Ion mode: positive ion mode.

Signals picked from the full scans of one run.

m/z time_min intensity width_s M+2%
286.916 14.41 1.1e1 3 -
548.520 14.41 8.8e0 6 -
140.999 14.42 5.4e1 3 -
101.513 14.42 1.7e1 9 -
494.477 14.42 1.6e1 6 -
101.010 14.42 1.2e1 10 -
115.966 14.43 3.2e1 30 -
101.965 14.43 9.7e0 3 -
566.557 14.43 1.5e1 5 -
635.657 14.43 1.3e1 6 -
295.893 14.43 9.1e0 5 -
470.475 14.43 8.1e0 4 -
380.343 14.43 7.1e0 3 -
125.974 14.44 1.2e1 4 -
117.961 14.44 1.2e1 6 -
490.439 14.44 8.1e0 6 -
580.586 14.45 1.5e1 2 -
101.072 14.46 2.6e1 8 -
602.571 14.46 1.2e1 5 -
636.634 14.46 9.1e0 10 -
186.978 14.48 4.5e1 3 -
100.014 14.48 2.3e1 23 -
618.614 14.49 1.5e1 3 -
522.500 14.49 1.6e1 8 -
183.964 14.49 7.2e0 3 -
367.188 14.50 1.9e1 6 -
552.548 14.50 1.4e1 5 -
141.958 14.51 2.4e1 6 -
482.478 14.51 1.5e1 6 -
646.631 14.51 1.3e1 5 -
128.953 14.51 9.1e0 4 -
467.257 14.51 7.8e0 5 -
149.027 14.51 7.3e0 5 -
284.910 14.52 2.9e1 6 -
443.337 14.52 1.5e1 8 -
620.613 14.52 1.5e1 5 -
580.572 14.52 1.4e1 5 -
102.128 14.52 9.1e0 3 -
147.952 14.52 8.1e0 2 -
311.265 14.53 3.1e1 3 -
564.558 14.53 1.3e1 7 -
555.570 14.53 8.1e0 4 -
394.334 14.53 8.1e0 6 -
245.886 14.54 2.9e1 11 -
113.965 14.54 1.4e1 5 -
507.478 14.54 8.5e0 6 -
101.073 14.54 2.3e1 3 -
478.455 14.54 1.4e1 7 -
542.589 14.54 9.1e0 3 -
702.523 14.54 8.1e0 5 -
630.615 14.55 1.0e1 4 -
562.536 14.56 1.2e1 4 -
146.982 14.56 9.1e0 8 -
185.995 14.56 9.1e0 4 -
158.966 14.57 2.1e1 7 -
594.602 14.57 1.4e1 8 -
538.524 14.57 1.3e1 5 -
540.453 14.57 7.1e0 5 -
466.267 14.58 3.5e1 4 -
186.981 14.59 3.2e1 5 -
101.010 14.59 1.3e1 5 -
102.092 14.59 9.1e0 7 -
182.964 14.60 4.2e1 4 -
550.538 14.60 2.3e1 5 -
592.579 14.60 1.6e1 6 -
658.640 14.60 1.2e1 3 -
490.441 14.60 1.1e1 6 -
526.432 14.60 8.7e0 3 -
147.954 14.60 7.1e0 5 -
141.987 14.60 4.8e1 8 -
496.484 14.60 1.8e1 5 -
590.582 14.60 1.6e1 6 -
662.658 14.60 1.4e1 6 -
602.590 14.60 1.1e1 8 -
537.193 14.60 1.0e1 4 -
112.520 14.61 3.4e1 6 -
284.916 14.61 3.2e1 6 -
138.977 14.61 1.7e1 6 -
257.274 14.61 1.3e1 4 -
244.893 14.61 1.3e1 7 -
241.889 14.62 2.2e1 7 -
508.495 14.62 1.9e1 3 -
541.193 14.63 1.8e1 6 -
165.989 14.63 1.7e1 6 -
632.618 14.63 9.1e0 4 -
558.520 14.63 9.1e0 4 -
256.267 14.64 5.4e1 4 -
606.593 14.64 1.9e1 3 -
452.399 14.64 1.2e1 3 -
576.546 14.65 1.7e1 4 -
676.660 14.65 1.1e1 4 -
506.472 14.65 1.7e1 6 -
453.795 14.65 1.2e1 4 -
604.578 14.66 1.1e1 6 -
608.613 14.67 2.1e1 12 -
422.379 14.67 1.2e1 5 -
223.994 14.68 2.9e1 8 -
562.538 14.68 1.8e1 4 -
654.347 14.68 1.6e1 3 -
535.484 14.68 7.1e0 4 -
313.280 14.69 1.3e1 5 -
539.202 14.70 5.0e1 12 -
182.964 14.70 3.9e1 6 -
311.264 14.70 3.8e1 16 -
101.071 14.70 3.2e1 10 -
338.350 14.70 1.5e1 6 -
114.019 14.70 1.2e1 4 -
156.989 14.70 1.0e1 5 -
144.983 14.71 2.2e1 9 -
483.272 14.71 1.9e1 4 -
582.592 14.71 1.2e1 2 -
556.478 14.71 1.1e1 4 -
505.251 14.71 4.1e1 4 -
101.509 14.71 1.6e1 17 -
113.969 14.71 1.6e1 5 -
540.568 14.71 1.5e1 5 -
579.573 14.71 1.2e1 4 -
524.527 14.72 2.1e1 6 -
507.487 14.72 1.7e1 4 -
141.954 14.72 1.6e1 5 -
634.632 14.72 1.5e1 5 -
401.300 14.72 8.1e0 4 -
538.542 14.73 1.9e1 8 -
541.543 14.73 1.1e1 6 -
408.365 14.74 1.3e1 4 -
246.882 14.74 9.1e0 2 -
270.103 14.75 3.5e1 9 -
520.496 14.75 2.0e1 3 -
313.913 14.75 1.1e1 4 -
483.285 14.76 1.3e1 3 -
541.188 14.76 2.7e1 11 -
508.490 14.76 2.6e1 8 -
468.446 14.76 2.0e1 4 -
656.608 14.76 1.2e1 5 -
558.526 14.76 9.1e0 6 -
522.510 14.77 2.3e1 4 -
165.992 14.77 2.2e1 4 -
688.675 14.77 9.7e0 5 -
149.024 14.77 9.1e0 6 -
547.500 14.77 9.1e0 3 -
648.643 14.78 1.5e1 4 -
534.504 14.79 2.1e1 6 -
271.102 14.79 1.7e1 13 -
590.566 14.79 1.6e1 7 -
579.571 14.79 1.0e1 3 -
519.466 14.80 9.5e0 6 -
480.465 14.81 2.0e1 3 -
624.639 14.81 1.4e1 6 -
674.656 14.81 1.1e1 4 -
523.495 14.81 1.1e1 3 -
676.685 14.81 1.0e1 4 -
649.646 14.81 9.1e0 5 -
546.511 14.82 2.6e1 4 -
449.275 14.82 1.7e1 5 -
507.278 14.82 1.6e1 4 -
518.471 14.82 1.4e1 6 -
101.012 14.82 1.4e1 11 -
505.455 14.82 1.2e1 4 -
569.586 14.82 1.0e1 5 -
608.617 14.82 2.1e1 7 -
568.593 14.82 1.9e1 3 -
498.509 14.82 1.7e1 5 -
117.958 14.82 1.2e1 5 -
270.608 14.82 1.1e1 7 -
442.445 14.82 1.0e1 3 -
578.191 14.82 8.1e0 3 -
712.661 14.82 8.1e0 4 -
448.258 14.83 3.3e1 8 -
537.510 14.83 9.1e0 5 -
142.993 14.84 2.7e1 10 -
241.892 14.84 2.4e1 4 -
284.913 14.85 4.2e1 14 -
244.883 14.85 1.9e1 7 -
554.564 14.85 1.9e1 8 -
302.978 14.85 1.8e1 3 -
591.558 14.85 1.3e1 4 -
676.671 14.85 1.1e1 4 -
312.270 14.85 1.1e1 5 -
466.268 14.86 2.6e1 4 -
606.609 14.86 2.4e1 3 -
286.914 14.86 1.6e1 5 -
101.508 14.86 1.5e1 8 -
183.973 14.86 1.2e1 4 -
511.510 14.86 1.0e1 7 -
552.558 14.87 2.5e1 3 -
602.558 14.87 1.6e1 10 -
520.495 14.87 3.4e1 4 -
592.579 14.87 3.0e1 7 -
147.951 14.87 1.1e1 5 -
687.112 14.87 8.1e0 4 -
564.551 14.88 2.9e1 7 -
540.567 14.88 1.5e1 5 -
285.922 14.88 1.1e1 8 -
146.986 14.88 1.0e1 8 -
223.993 14.89 3.4e1 7 -
449.269 14.89 1.8e1 5 -
495.473 14.89 1.5e1 3 -
101.968 14.89 1.4e1 4 -
625.641 14.89 1.0e1 4 -
443.340 14.89 8.1e0 4 -
